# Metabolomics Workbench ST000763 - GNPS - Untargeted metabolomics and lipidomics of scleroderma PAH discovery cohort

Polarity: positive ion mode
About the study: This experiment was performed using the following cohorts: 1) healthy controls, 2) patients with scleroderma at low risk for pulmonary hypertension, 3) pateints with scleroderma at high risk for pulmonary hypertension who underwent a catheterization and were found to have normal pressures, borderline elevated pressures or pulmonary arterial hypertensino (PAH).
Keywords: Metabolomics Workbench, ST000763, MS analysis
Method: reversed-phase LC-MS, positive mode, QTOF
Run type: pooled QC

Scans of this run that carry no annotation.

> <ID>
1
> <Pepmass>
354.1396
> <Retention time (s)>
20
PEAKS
Mz=59.0494 | rel=0.064
Mz=115.0261 | rel=0.029
Mz=117.0225 | rel=0.034
Mz=131.0279 | rel=1.000
Mz=171.0578 | rel=0.026
Mz=189.0675 | rel=0.097
Mz=247.1068 | rel=0.312
Mz=265.1163 | rel=0.033
Mz=317.0427 | rel=0.043
Mz=337.0989 | rel=0.105
END

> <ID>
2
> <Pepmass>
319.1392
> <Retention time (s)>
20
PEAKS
Mz=111.0002 | rel=0.055
Mz=121.0277 | rel=0.144
Mz=138.9944 | rel=0.426
Mz=214.0853 | rel=0.052
Mz=228.0989 | rel=0.061
Mz=233.0373 | rel=1.000
Mz=256.0976 | rel=0.164
Mz=284.0940 | rel=0.054
Mz=301.1187 | rel=0.115
Mz=302.1028 | rel=0.184
END

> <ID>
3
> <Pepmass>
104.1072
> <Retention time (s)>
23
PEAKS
Mz=58.0643 | rel=0.171
Mz=59.0711 | rel=0.011
Mz=59.0780 | rel=0.013
Mz=60.0800 | rel=0.257
Mz=104.1036 | rel=1.000
END

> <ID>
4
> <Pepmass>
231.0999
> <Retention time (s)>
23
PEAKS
Mz=115.0534 | rel=0.024
Mz=141.0677 | rel=0.029
Mz=152.0606 | rel=0.052
Mz=153.0701 | rel=0.065
Mz=154.0756 | rel=0.035
Mz=155.0873 | rel=0.023
Mz=169.0646 | rel=0.041
Mz=170.0720 | rel=0.130
Mz=185.0960 | rel=0.419
Mz=231.0999 | rel=1.000
END

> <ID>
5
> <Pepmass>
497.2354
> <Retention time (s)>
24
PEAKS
Mz=136.9403 | rel=0.155
Mz=218.9433 | rel=0.097
Mz=234.9165 | rel=0.080
Mz=300.9447 | rel=0.045
Mz=316.9216 | rel=0.145
Mz=332.8891 | rel=0.029
Mz=398.9259 | rel=0.062
Mz=414.8990 | rel=0.024
Mz=436.9538 | rel=0.013
Mz=497.2358 | rel=1.000
END

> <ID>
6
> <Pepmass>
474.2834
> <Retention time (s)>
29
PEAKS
Mz=59.0637 | rel=0.111
Mz=88.0773 | rel=1.000
Mz=88.1134 | rel=0.929
Mz=105.0720 | rel=0.089
Mz=119.0867 | rel=0.047
Mz=121.0646 | rel=0.036
Mz=267.1240 | rel=0.049
Mz=387.1809 | rel=0.379
Mz=404.9464 | rel=0.036
Mz=415.2167 | rel=0.049
END

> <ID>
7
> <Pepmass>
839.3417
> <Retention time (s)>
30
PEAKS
Mz=425.1363 | rel=0.492
Mz=453.1673 | rel=1.000
Mz=839.3390 | rel=0.151
END

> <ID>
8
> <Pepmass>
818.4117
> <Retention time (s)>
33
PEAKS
Mz=119.0858 | rel=0.114
Mz=135.0807 | rel=0.032
Mz=267.1220 | rel=0.020
Mz=281.1382 | rel=0.063
Mz=387.1800 | rel=0.277
Mz=404.2063 | rel=0.145
Mz=415.2112 | rel=1.000
Mz=432.2379 | rel=0.457
Mz=818.4076 | rel=0.209
END

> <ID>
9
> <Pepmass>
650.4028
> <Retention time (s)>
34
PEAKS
Mz=119.0850 | rel=0.058
Mz=203.1418 | rel=0.025
Mz=219.1735 | rel=0.742
Mz=281.1359 | rel=0.020
Mz=415.2119 | rel=0.195
Mz=432.2291 | rel=0.028
Mz=432.2463 | rel=0.018
Mz=437.1933 | rel=0.037
Mz=454.1652 | rel=0.018
Mz=650.4058 | rel=1.000
END

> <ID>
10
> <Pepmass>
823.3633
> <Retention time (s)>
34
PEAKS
Mz=409.1622 | rel=0.246
Mz=437.1936 | rel=1.000
Mz=823.3657 | rel=0.253
END

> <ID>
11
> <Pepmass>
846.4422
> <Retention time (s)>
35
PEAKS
Mz=119.0858 | rel=0.132
Mz=135.0807 | rel=0.057
Mz=281.1389 | rel=0.123
Mz=295.1183 | rel=0.040
Mz=397.2016 | rel=0.042
Mz=415.2108 | rel=1.000
Mz=432.2374 | rel=0.448
Mz=846.4401 | rel=0.162
END

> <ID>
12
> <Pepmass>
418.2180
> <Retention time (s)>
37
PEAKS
Mz=92.0586 | rel=0.016
Mz=119.0855 | rel=0.459
Mz=120.0887 | rel=0.377
Mz=121.0933 | rel=0.102
Mz=135.0807 | rel=0.053
Mz=136.0830 | rel=0.033
Mz=137.0860 | rel=0.023
Mz=267.1229 | rel=0.016
Mz=401.2047 | rel=0.021
Mz=418.2208 | rel=1.000
END

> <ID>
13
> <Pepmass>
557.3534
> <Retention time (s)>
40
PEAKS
Mz=143.1182 | rel=0.180
Mz=143.1542 | rel=1.000
Mz=229.0550 | rel=0.027
Mz=363.1305 | rel=0.030
Mz=437.1828 | rel=0.028
Mz=453.1557 | rel=0.028
Mz=497.2028 | rel=0.135
Mz=557.3470 | rel=0.184
END

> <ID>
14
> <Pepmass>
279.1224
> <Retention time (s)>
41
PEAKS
Mz=98.9763 | rel=1.000
Mz=133.0650 | rel=0.062
Mz=149.0242 | rel=0.324
Mz=158.9964 | rel=0.663
Mz=159.0329 | rel=0.471
Mz=201.0444 | rel=0.361
Mz=219.0265 | rel=0.067
Mz=219.0533 | rel=0.175
Mz=219.0943 | rel=0.129
Mz=279.1232 | rel=0.100
END

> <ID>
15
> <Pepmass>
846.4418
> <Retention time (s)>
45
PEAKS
Mz=119.0859 | rel=0.112
Mz=135.0806 | rel=0.041
Mz=281.1389 | rel=0.103
Mz=295.1183 | rel=0.027
Mz=397.2021 | rel=0.029
Mz=415.2114 | rel=1.000
Mz=432.2386 | rel=0.278
Mz=846.4429 | rel=0.121
END

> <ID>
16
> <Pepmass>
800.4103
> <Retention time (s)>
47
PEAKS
Mz=119.0860 | rel=0.099
Mz=135.0791 | rel=0.026
Mz=281.1383 | rel=0.055
Mz=313.1199 | rel=0.133
Mz=369.1827 | rel=0.546
Mz=386.2093 | rel=0.271
Mz=397.2025 | rel=0.021
Mz=415.2102 | rel=1.000
Mz=432.2368 | rel=0.225
Mz=800.4148 | rel=0.245
END

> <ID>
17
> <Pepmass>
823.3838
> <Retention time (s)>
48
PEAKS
Mz=409.1719 | rel=0.241
Mz=437.1933 | rel=1.000
Mz=823.3769 | rel=0.479
END

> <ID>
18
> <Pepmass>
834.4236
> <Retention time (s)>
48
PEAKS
Mz=286.1460 | rel=0.021
Mz=419.1822 | rel=0.369
Mz=420.2150 | rel=1.000
Mz=437.1973 | rel=0.068
Mz=438.1957 | rel=0.069
Mz=834.4171 | rel=0.577
END

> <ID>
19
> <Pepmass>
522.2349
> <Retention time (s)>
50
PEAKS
Mz=260.9949 | rel=0.059
Mz=337.0248 | rel=0.107
Mz=393.0872 | rel=0.384
Mz=437.1945 | rel=0.030
Mz=449.1483 | rel=1.000
Mz=505.2126 | rel=0.112
Mz=522.2383 | rel=0.210
END

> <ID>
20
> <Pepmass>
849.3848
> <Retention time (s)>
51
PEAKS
Mz=415.2093 | rel=0.115
Mz=416.2149 | rel=0.185
Mz=417.2162 | rel=0.191
Mz=418.2211 | rel=0.096
Mz=433.2412 | rel=0.061
Mz=434.2459 | rel=0.046
Mz=435.1718 | rel=1.000
Mz=437.1942 | rel=0.887
Mz=453.1696 | rel=0.039
Mz=849.3794 | rel=0.283
END

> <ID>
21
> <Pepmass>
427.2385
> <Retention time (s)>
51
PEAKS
Mz=59.0625 | rel=0.305
Mz=100.1121 | rel=0.013
Mz=119.0817 | rel=0.094
Mz=159.0782 | rel=0.020
Mz=283.1742 | rel=0.045
Mz=284.1702 | rel=0.018
Mz=363.3094 | rel=0.031
Mz=391.3282 | rel=0.043
Mz=410.3157 | rel=0.022
Mz=427.2381 | rel=1.000
END

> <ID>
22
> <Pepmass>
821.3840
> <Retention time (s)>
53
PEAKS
Mz=407.1822 | rel=0.805
Mz=437.1929 | rel=1.000
Mz=453.1667 | rel=0.041
Mz=821.3854 | rel=0.375
END

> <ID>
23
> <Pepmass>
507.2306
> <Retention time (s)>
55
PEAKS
Mz=175.0195 | rel=0.076
Mz=331.1233 | rel=0.208
Mz=331.1357 | rel=0.053
Mz=339.2512 | rel=0.218
Mz=387.1981 | rel=0.128
Mz=395.1039 | rel=0.278
Mz=433.1534 | rel=0.151
Mz=447.1436 | rel=0.058
Mz=451.1656 | rel=1.000
Mz=507.2271 | rel=0.068
END

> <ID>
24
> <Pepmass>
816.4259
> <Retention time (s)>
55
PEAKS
Mz=119.0871 | rel=0.194
Mz=251.1294 | rel=0.583
Mz=281.1369 | rel=0.097
Mz=385.2019 | rel=0.595
Mz=402.2264 | rel=0.334
Mz=415.2107 | rel=1.000
Mz=432.2393 | rel=0.331
Mz=439.2541 | rel=0.060
Mz=616.1811 | rel=0.120
Mz=816.4281 | rel=0.500
END

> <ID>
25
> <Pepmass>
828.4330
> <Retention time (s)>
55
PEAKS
Mz=119.0862 | rel=0.237
Mz=217.1180 | rel=0.085
Mz=263.1277 | rel=0.219
Mz=397.2030 | rel=0.977
Mz=414.2270 | rel=1.000
Mz=415.2128 | rel=0.764
Mz=432.2420 | rel=0.336
Mz=444.2428 | rel=0.117
Mz=460.2632 | rel=0.072
Mz=828.4293 | rel=0.362
END

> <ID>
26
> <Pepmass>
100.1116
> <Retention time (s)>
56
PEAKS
Mz=53.0420 | rel=0.037
Mz=55.0575 | rel=1.000
Mz=83.0874 | rel=0.817
Mz=100.1147 | rel=0.796
END

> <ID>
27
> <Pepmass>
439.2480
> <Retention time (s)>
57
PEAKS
Mz=83.0492 | rel=0.099
Mz=111.0427 | rel=0.076
Mz=119.0855 | rel=1.000
Mz=133.0642 | rel=0.268
Mz=261.1107 | rel=0.632
Mz=305.1714 | rel=0.108
Mz=319.1591 | rel=0.063
Mz=340.1878 | rel=0.074
Mz=403.3166 | rel=0.102
Mz=439.2472 | rel=0.818
END

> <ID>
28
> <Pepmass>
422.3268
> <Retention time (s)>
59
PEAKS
Mz=85.0298 | rel=0.040
Mz=95.0892 | rel=0.015
Mz=175.0154 | rel=0.068
Mz=293.0328 | rel=0.087
Mz=349.0983 | rel=0.395
Mz=359.2903 | rel=0.027
Mz=404.3216 | rel=0.028
Mz=405.1589 | rel=0.421
Mz=405.3013 | rel=0.041
Mz=422.3282 | rel=1.000
END

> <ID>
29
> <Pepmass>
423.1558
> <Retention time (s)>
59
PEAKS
Mz=157.1312 | rel=0.026
Mz=189.0248 | rel=0.021
Mz=214.9864 | rel=0.038
Mz=319.0418 | rel=0.019
Mz=350.0884 | rel=0.058
Mz=350.1104 | rel=0.029
Mz=405.1868 | rel=0.042
Mz=406.1572 | rel=0.026
Mz=406.1693 | rel=0.148
Mz=423.1579 | rel=1.000
END

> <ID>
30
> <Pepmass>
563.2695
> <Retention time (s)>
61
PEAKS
Mz=59.0632 | rel=0.115
Mz=267.1700 | rel=0.036
Mz=268.1795 | rel=0.034
Mz=337.2182 | rel=0.017
Mz=459.1773 | rel=0.034
Mz=464.3532 | rel=0.011
Mz=485.2839 | rel=0.012
Mz=503.1133 | rel=0.012
Mz=503.3046 | rel=0.098
Mz=563.2759 | rel=1.000
END
